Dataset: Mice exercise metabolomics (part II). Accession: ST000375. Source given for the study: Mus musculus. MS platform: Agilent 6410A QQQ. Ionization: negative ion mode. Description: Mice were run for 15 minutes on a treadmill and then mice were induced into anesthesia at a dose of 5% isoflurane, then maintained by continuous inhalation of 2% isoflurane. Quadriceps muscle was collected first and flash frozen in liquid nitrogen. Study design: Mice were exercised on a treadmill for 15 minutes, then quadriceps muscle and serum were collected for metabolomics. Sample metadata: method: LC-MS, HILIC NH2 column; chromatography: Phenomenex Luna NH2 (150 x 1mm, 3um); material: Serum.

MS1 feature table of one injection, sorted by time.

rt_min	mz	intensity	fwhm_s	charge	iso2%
2.94	838.553	1.4e3	22	-	-
2.94	681.530	1.3e3	12	-	-
2.94	301.161	1.3e3	6	-	-
2.94	549.298	1.3e3	31	-	-
2.94	823.588	1.2e3	9	1	-
2.94	224.169	1.2e3	17	-	-
2.94	415.224	1.2e3	11	-	-
2.94	186.980	1.1e3	8	-	-
2.94	159.071	1.1e3	10	-	-
2.94	521.275	1.1e3	14	-	-
2.96	269.247	2.2e3	10	-	-
2.96	317.162	2.0e3	25	-	-
2.96	171.105	1.9e3	10	-	-
2.96	431.231	1.7e3	23	-	-
2.96	315.159	1.5e3	12	-	-
2.96	363.187	1.2e3	35	-	-
2.96	459.251	1.2e3	24	-	-
2.96	173.047	1.2e3	8	-	-
2.96	303.150	1.1e3	13	-	-
2.96	371.185	1.0e3	16	-	-
2.97	373.192	2.2e3	33	-	-
2.97	387.203	1.8e3	24	-	-
2.97	477.251	1.7e3	15	-	-
2.97	449.247	1.5e3	8	-	-
2.97	223.089	1.5e3	13	-	-
2.97	222.103	1.4e3	15	-	-
2.97	279.043	1.2e3	8	-	-
2.97	554.339	1.2e3	10	-	-
2.97	254.101	1.2e3	20	-	-
2.97	101.028	1.1e3	22	-	-
2.97	199.100	1.1e3	21	-	-
2.97	158.129	1.0e3	33	-	-
2.99	333.160	2.2e3	40	1	-
2.99	329.168	1.4e3	11	-	-
2.99	433.234	1.3e3	9	-	-
2.99	429.239	1.2e3	11	-	-
2.99	230.994	1.1e3	7	-	-
3.01	546.266	2.2e3	10	-	-
3.01	329.162	1.5e3	14	-	-
3.01	331.164	1.5e3	10	-	-
3.02	253.218	3.1e3	39	-	-
3.02	327.231	2.5e3	5	1	-
3.02	502.294	1.9e3	7	-	-
3.02	289.132	1.6e3	19	-	-
3.02	606.288	1.6e3	7	-	-
3.02	277.135	1.3e3	35	-	-
3.02	578.258	1.3e3	6	-	-
3.02	201.079	1.2e3	9	-	-
3.02	361.184	1.2e3	36	-	-
3.02	223.030	1.0e3	35	-	-
3.02	393.212	1.0e3	28	-	-
3.04	479.289	2.6e3	12	-	-
3.04	257.057	1.4e3	12	-	-
3.04	257.137	1.2e3	4	-	-
3.04	503.276	1.1e3	14	-	-
3.04	519.275	1.1e3	37	-	-
3.06	437.279	2.3e3	9	-	-
3.06	117.057	1.4e3	61	-	-
3.06	461.252	1.2e3	8	-	-
3.06	523.281	1.1e3	27	-	-
3.06	159.068	1.1e3	44	-	-
3.06	517.278	1.0e3	16	-	-
3.07	271.100	2.1e3	8	-	-
3.07	185.083	1.5e3	18	-	-
3.07	375.192	1.5e3	17	-	-
3.07	445.230	1.1e3	21	-	-
3.09	476.279	3.8e3	9	-	-
3.09	715.495	2.9e3	9	1	-
3.09	165.077	2.3e3	38	-	-
3.09	177.044	1.9e3	65	-	-
3.09	209.073	1.7e3	37	-	-
3.09	359.175	1.6e3	5	-	-
3.09	225.081	1.5e3	10	-	-
3.09	475.269	1.5e3	13	-	-
3.09	431.224	1.4e3	35	-	-
3.09	245.104	1.1e3	14	-	-
3.11	886.607	2.4e3	8	1	-
3.11	269.249	2.1e3	16	-	-
3.11	799.548	1.9e3	11	1	-
3.11	862.605	1.9e3	14	1	-
3.11	801.562	1.6e3	12	-	-
3.11	143.069	1.5e3	28	-	-
3.11	415.230	1.3e3	7	-	-
3.11	185.154	1.2e3	26	-	-
3.11	282.254	1.2e3	24	-	-
3.12	777.564	2.5e3	14	-	-
3.12	241.112	1.8e3	28	-	-
3.12	417.217	1.5e3	19	-	-
3.12	286.105	1.4e3	59	-	-
3.12	173.080	1.2e3	21	-	-
3.12	401.213	1.1e3	9	-	-
3.12	131.072	1.1e3	20	-	-
3.12	115.044	1.1e3	40	-	-
3.14	259.122	1.9e3	37	-	-
3.14	185.086	1.9e3	44	-	-
3.14	351.215	1.5e3	23	-	-
3.16	171.103	1.6e3	15	-	-
3.16	273.136	1.5e3	6	-	-
3.16	481.302	1.5e3	12	-	-
3.16	834.577	1.5e3	8	1	-
3.16	419.214	1.4e3	14	-	-
3.16	768.504	1.3e3	5	-	-
3.16	145.086	1.1e3	39	-	-
3.16	97.068	1.1e3	59	-	-
3.16	425.258	1.1e3	8	-	-
3.17	829.519	2.8e3	15	1	33
3.17	381.238	2.3e3	15	-	-
3.17	767.514	1.7e3	10	-	-
3.17	155.072	1.6e3	60	-	-
3.17	151.067	1.4e3	6	-	-
3.17	244.069	1.4e3	15	-	-
3.17	785.487	1.1e3	12	-	-
3.19	733.504	3.2e3	11	1	-
3.19	906.636	2.9e3	11	1	-
3.19	307.196	2.6e3	17	-	-
3.19	381.242	2.3e3	12	-	-
3.19	129.057	2.3e3	158	-	-
3.19	367.225	2.3e3	18	-	-
3.19	735.522	1.6e3	8	1	-
3.19	478.291	1.5e3	11	-	-
3.19	116.964	1.5e3	28	-	-
3.19	759.520	1.4e3	12	-	-
3.19	407.204	1.3e3	10	-	-
3.19	127.075	1.1e3	37	-	-
3.19	491.274	1.1e3	17	-	-
3.19	841.545	1.1e3	11	-	-
3.19	503.272	1.0e3	7	-	-
3.21	87.010	1.4e3	62	-	-
3.21	279.233	1.1e3	12	-	-
3.22	743.491	3.6e3	12	1	-
3.22	337.208	2.6e3	12	-	-
3.22	215.093	2.4e3	21	-	-
3.22	806.548	2.3e3	10	1	34
3.22	113.061	2.0e3	29	-	-
3.22	275.111	1.5e3	6	-	-
3.22	904.622	1.1e3	12	1	-
3.24	323.192	2.0e3	14	-	-
3.24	151.064	1.9e3	41	-	-
3.24	807.544	1.3e3	10	1	-
3.24	717.476	1.3e3	9	-	-
3.24	257.053	1.2e3	12	-	-
3.24	217.106	1.1e3	4	-	-
3.24	477.258	1.1e3	12	-	-
3.26	693.471	3.3e3	10	1	-
3.26	230.988	1.5e3	22	-	-
3.26	707.488	1.1e3	5	-	-
3.26	327.230	1.0e3	8	-	-
3.27	279.041	2.1e3	26	-	-
3.27	878.606	2.0e3	12	1	-
3.27	441.243	1.2e3	5	-	-
3.27	444.970	1.1e3	10	-	-
3.27	787.511	1.1e3	11	-	-
3.29	395.390	2.0e3	11	-	-
3.29	380.979	1.6e3	32	-	-
3.29	397.224	1.4e3	8	-	-
3.29	280.986	1.3e3	35	-	-
3.29	818.580	1.2e3	21	-	-
3.29	449.232	1.2e3	21	-	-
3.29	245.100	1.1e3	8	-	-
3.31	353.207	2.8e3	10	-	-
3.31	271.099	2.0e3	10	-	-
3.31	143.040	1.9e3	18	-	-
3.31	269.245	1.7e3	20	-	-
3.31	435.224	1.5e3	22	-	-
3.31	329.164	1.4e3	23	-	-
3.31	180.992	1.3e3	35	-	-
3.31	485.272	1.1e3	10	-	-
3.32	309.177	3.5e3	13	-	-
3.34	61.990	2.1e3	26	-	-
3.34	349.203	1.7e3	9	-	-
3.34	381.374	1.5e3	12	-	-
3.34	383.343	1.4e3	9	-	-
3.34	375.188	1.3e3	15	-	-
3.34	463.234	1.1e3	12	-	-
3.34	461.237	1.1e3	7	-	-
3.36	341.193	1.8e3	9	-	-
3.36	373.186	1.4e3	6	-	-
3.36	257.057	1.3e3	9	-	-
3.36	435.217	1.3e3	12	-	-
3.37	389.188	1.7e3	10	-	-
3.37	330.982	1.3e3	12	-	-
3.37	444.972	1.2e3	16	-	-
3.39	208.072	3.7e3	65	-	-
3.39	242.081	2.6e3	15	-	-
3.39	641.463	1.5e3	17	-	-
3.39	85.031	1.5e3	47	-	-
3.39	128.037	1.3e3	37	-	-
3.39	230.987	1.3e3	30	-	-
3.39	544.965	1.1e3	27	-	-
3.41	569.266	1.4e3	11	-	-
3.41	285.048	1.3e3	10	-	-
3.41	158.126	1.1e3	49	-	-
3.42	217.034	2.9e3	22	-	-
3.42	222.100	2.1e3	38	-	-
3.42	365.183	1.2e3	6	-	-
3.44	407.195	1.7e3	22	-	-
3.44	409.182	1.2e3	6	-	-
3.44	433.218	1.1e3	5	-	-
3.44	258.075	1.0e3	19	-	-
3.46	71.015	2.3e3	57	-	-
3.46	365.342	1.9e3	14	-	-
3.46	130.994	1.5e3	29	-	-
3.46	353.341	1.5e3	17	-	-
3.46	345.162	1.5e3	34	-	-
3.46	505.259	1.4e3	18	-	-
3.46	349.182	1.0e3	6	-	-
3.47	242.078	2.7e3	15	-	-
3.47	347.172	1.4e3	12	-	-
3.47	387.200	1.3e3	7	-	-
3.47	403.195	1.2e3	7	-	-
3.49	209.071	1.5e3	5	-	-
3.51	339.326	3.5e3	15	-	-
3.51	369.127	1.5e3	16	-	-
3.51	245.108	1.2e3	9	-	-
3.52	390.268	2.8e3	15	-	-
3.52	271.093	2.3e3	34	-	-
3.52	493.257	1.3e3	54	-	-
3.52	393.186	1.1e3	8	-	-
3.52	337.198	1.1e3	7	-	-
3.52	437.226	1.1e3	7	-	-
3.52	391.264	1.0e3	13	-	-
3.54	242.081	2.0e3	10	-	-
3.54	527.393	1.8e3	17	1	-
3.54	366.114	1.4e3	20	-	-
3.56	143.036	2.1e3	48	-	-
3.56	224.067	1.6e3	20	-	-
3.56	143.068	1.3e3	21	-	-
3.56	131.034	1.2e3	24	-	-
3.56	211.070	1.2e3	7	-	-
3.56	465.233	1.2e3	8	-	-
3.56	173.044	1.1e3	16	-	-
3.57	259.119	1.7e3	14	-	-
3.57	391.195	1.5e3	16	-	-
3.57	931.531	1.4e3	12	1	-
3.59	101.025	2.4e3	58	-	-
3.59	967.551	1.6e3	19	1	45
3.59	317.160	1.5e3	24	-	-
3.59	209.070	1.4e3	8	-	-
3.59	403.202	1.3e3	5	-	-
3.59	251.134	1.3e3	6	-	-
3.59	168.021	1.0e3	8	-	-
3.61	215.091	2.3e3	46	-	-
3.61	345.157	1.4e3	16	-	-
3.61	309.170	1.3e3	10	-	-
3.61	375.188	1.3e3	6	-	-
3.61	213.185	1.2e3	32	-	-
3.61	198.052	1.2e3	12	-	-
3.61	328.095	1.0e3	12	-	-
3.62	464.223	1.8e3	13	-	-
3.62	289.133	1.3e3	8	-	-
3.62	388.252	1.2e3	9	-	-
3.62	479.248	1.2e3	18	-	-
3.62	277.140	1.1e3	13	-	-
3.64	113.058	2.0e3	62	-	-
3.64	273.135	1.8e3	20	-	-
3.64	315.154	1.5e3	29	-	-
3.64	185.154	1.3e3	40	-	-
3.64	305.104	1.3e3	12	-	-
3.64	417.220	1.3e3	13	-	-
3.64	389.200	1.2e3	10	-	-
3.64	433.230	1.1e3	13	-	-
3.64	335.298	1.1e3	8	-	-
3.66	225.076	1.6e3	7	-	-
3.66	435.232	1.3e3	15	-	-
3.66	391.205	1.2e3	18	-	-
3.66	209.073	1.2e3	33	-	-
3.66	415.221	1.2e3	30	-	-
3.66	337.200	1.1e3	5	-	-
3.67	357.277	2.0e3	16	-	-
3.67	323.171	1.8e3	10	-	-
3.67	463.240	1.3e3	9	-	-
3.67	419.217	1.2e3	15	-	-
3.67	369.300	1.2e3	6	-	-
3.67	901.578	1.1e3	6	-	-
3.69	1054.575	1.5e3	26	-	-
3.69	389.190	1.4e3	9	-	-
3.69	373.189	1.4e3	6	-	-
3.69	449.239	1.2e3	18	-	-
3.69	357.184	1.2e3	23	-	-
3.69	198.050	1.2e3	6	-	-
3.71	362.236	1.7e3	17	-	-
3.71	333.161	1.6e3	35	-	-
3.72	333.279	2.1e3	12	-	-
3.72	1062.601	2.1e3	19	1	-
3.72	1040.612	1.8e3	26	-	-
3.72	431.229	1.2e3	16	-	-
3.72	923.561	1.1e3	21	1	-
3.74	899.566	3.3e3	22	1	38
3.74	485.345	1.9e3	13	1	-
3.74	437.185	1.8e3	5	-	-
3.74	403.197	1.2e3	5	-	-
3.74	361.187	1.0e3	10	-	-
3.76	331.163	1.0e3	15	-	-
3.77	317.165	1.2e3	8	-	-
3.77	356.156	1.0e3	10	-	-
3.81	915.585	1.7e3	25	-	-
3.81	605.191	1.6e3	35	-	-
3.81	898.555	1.3e3	16	-	-
3.81	447.230	1.2e3	8	-	-
3.84	895.539	2.1e3	22	1	-
3.84	309.160	1.3e3	10	-	-
3.86	509.318	1.9e3	16	-	-
3.87	499.359	1.9e3	12	-	-
3.89	897.549	2.0e3	21	-	-
3.89	905.522	1.4e3	19	1	-
3.89	299.253	1.3e3	44	-	-
3.91	379.249	2.4e3	21	-	-
3.91	293.175	1.4e3	10	-	-
3.94	265.147	2.5e3	27	-	-
3.94	463.325	2.4e3	20	1	-
3.94	471.333	1.2e3	14	-	-
3.96	315.232	2.5e3	16	-	-
3.96	437.177	1.7e3	5	-	-
3.96	185.083	1.4e3	13	-	-
3.96	875.543	1.2e3	12	1	-
3.96	345.165	1.2e3	6	-	-
3.97	171.103	1.6e3	13	-	-
3.97	299.249	1.2e3	7	-	-
3.97	286.103	1.1e3	12	-	-
3.99	483.297	2.6e3	14	1	-
3.99	847.534	1.4e3	12	1	-
3.99	391.200	1.4e3	32	-	-
4.01	849.550	1.6e3	15	1	42
4.01	493.307	1.4e3	8	-	-
4.02	855.503	1.9e3	15	1	-
4.04	121.031	2.1e3	39	-	-
4.06	459.295	3.7e3	16	-	-
4.06	166.031	2.5e3	38	-	-
4.06	310.284	1.8e3	11	-	-
4.07	375.219	2.9e3	14	-	-
4.07	831.504	2.7e3	18	1	-
4.07	369.123	2.6e3	14	-	-
4.07	823.530	1.4e3	15	1	-
4.07	343.148	1.4e3	16	-	-
4.09	473.187	2.5e3	11	-	-
4.09	821.522	2.1e3	16	-	-
4.09	289.130	1.3e3	16	-	-
4.09	225.160	1.0e3	19	-	-
4.09	505.310	1.0e3	15	-	-
4.11	201.024	2.0e3	13	-	-
4.11	491.298	1.2e3	14	-	-
4.14	271.229	2.0e3	34	-	-
4.14	239.084	1.5e3	17	-	-
4.14	273.129	1.2e3	7	-	-
4.16	481.311	1.9e3	14	1	-
4.16	467.297	1.7e3	14	-	-
4.16	805.487	1.0e3	18	1	-
4.17	271.101	1.5e3	12	-	-
4.17	171.102	1.3e3	8	-	-
4.19	275.202	1.6e3	20	-	-
4.21	333.163	1.1e3	7	-	-
4.22	413.134	1.8e3	24	-	-
4.22	356.159	1.3e3	23	-	-
4.22	271.107	1.2e3	5	-	-
4.24	283.032	3.1e3	22	-	-
4.24	398.122	2.1e3	26	-	-
4.27	349.205	1.6e3	11	-	-
4.29	437.173	1.9e3	31	-	-
4.29	185.083	1.3e3	9	-	-
4.31	300.093	2.5e3	88	-	-
4.31	259.121	1.9e3	54	-	-
4.31	97.030	1.7e3	47	-	-
4.31	676.327	1.4e3	35	-	-
4.31	273.132	1.3e3	8	-	-
4.31	187.102	1.3e3	10	-	-
4.31	511.298	1.2e3	22	-	-
4.31	245.103	1.0e3	9	-	-
4.32	241.096	3.6e3	25	-	-
4.32	790.540	2.3e3	80	-	-
4.32	304.030	1.9e3	59	-	-
4.32	407.199	1.2e3	32	-	-
4.34	343.229	2.7e3	24	-	-
4.34	132.068	1.7e3	42	-	-
4.34	293.182	1.4e3	27	-	-
4.34	762.507	1.3e3	65	-	-
4.34	345.162	1.2e3	46	-	-
4.36	143.072	1.3e3	120	-	-
4.36	209.072	1.2e3	25	-	-
4.37	762.512	1.1e3	14	-	-
4.37	221.070	1.0e3	24	-	-
4.39	251.203	3.7e3	20	-	-
4.39	555.277	3.3e3	22	1	-
4.39	249.184	1.3e3	15	-	-
4.41	785.415	1.3e3	35	-	-
4.42	187.008	2.7e3	12	-	-
4.42	243.067	2.1e3	34	-	-
4.42	228.083	1.9e3	31	-	-
4.42	523.271	1.2e3	11	-	-
4.42	171.103	1.2e3	15	-	-
4.44	395.292	3.3e3	19	-	-
4.44	1178.618	2.1e3	28	1	-
4.44	239.201	1.5e3	20	-	-
4.44	177.045	1.4e3	39	-	-
4.44	187.099	1.2e3	28	-	-
4.46	359.166	1.5e3	24	-	-
4.46	791.543	1.3e3	63	1	-
4.46	654.343	1.2e3	37	-	-
4.46	347.171	1.2e3	15	-	-
4.49	225.185	2.2e3	6	-	-
4.49	292.170	1.7e3	10	-	-
